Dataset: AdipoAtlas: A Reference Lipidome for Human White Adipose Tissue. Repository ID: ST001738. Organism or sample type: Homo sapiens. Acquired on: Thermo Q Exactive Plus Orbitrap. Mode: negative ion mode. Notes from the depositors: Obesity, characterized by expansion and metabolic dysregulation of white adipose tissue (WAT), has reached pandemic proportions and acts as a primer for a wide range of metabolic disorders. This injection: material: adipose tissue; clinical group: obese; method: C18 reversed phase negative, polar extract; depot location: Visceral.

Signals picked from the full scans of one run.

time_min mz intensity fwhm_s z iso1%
28.03 174.960 3.6e4 16 - -
28.06 339.854 4.9e4 45 - -
28.07 238.894 9.7e4 11 - -
28.07 531.843 4.7e4 64 - -
28.09 112.985 8.2e5 25 - -
28.11 226.869 7.0e4 42 - -
28.11 294.856 3.9e4 44 - -
28.14 288.900 6.7e4 72 - -
28.16 100.905 6.2e5 4 - -
28.16 335.896 7.6e4 65 - -
28.19 164.842 3.3e5 3 - -
28.20 238.757 7.2e4 74 - -
28.21 333.898 1.6e5 64 - -
28.21 272.899 5.2e4 63 - -
28.24 164.842 2.8e5 6 - -
28.27 100.905 6.1e5 10 - -
28.27 216.909 9.8e4 64 - -
28.29 401.885 7.2e4 64 - -
28.31 403.883 3.5e4 58 - -
28.32 164.842 1.9e5 2 - -
28.32 193.850 3.8e4 40 - -
28.36 134.865 7.9e5 5 - -
28.37 164.842 1.9e5 8 - -
28.37 530.454 4.0e4 34 - -
28.51 260.873 3.8e4 56 - -
28.53 202.798 4.6e4 13 - -
28.54 164.842 1.3e5 9 - -
28.55 100.905 4.3e5 3 - -
28.65 164.842 8.7e4 3 - -
28.69 164.842 7.8e4 6 - -
28.82 164.842 5.6e4 5 - -
28.89 164.842 5.0e4 7 - -
28.99 164.842 4.0e4 7 - -
29.12 164.842 3.6e4 6 - -
29.27 169.833 6.8e4 161 - -
29.32 167.836 8.9e4 154 - -
29.47 198.803 7.9e4 11 - -
29.60 198.803 5.2e4 4 - -
29.66 198.803 6.3e4 4 - -
29.72 198.803 5.6e4 4 - -
29.78 198.803 5.1e4 6 - -
29.89 198.803 5.1e4 7 - -
30.00 198.803 4.8e4 13 - -
30.14 198.803 4.9e4 8 - -
30.32 198.803 4.2e4 8 - -
30.40 198.803 4.1e4 4 - -
30.46 198.803 3.9e4 5 - -
30.50 198.803 3.9e4 10 - -
30.77 198.803 4.0e4 3 - -
31.25 198.803 3.6e4 8 - -
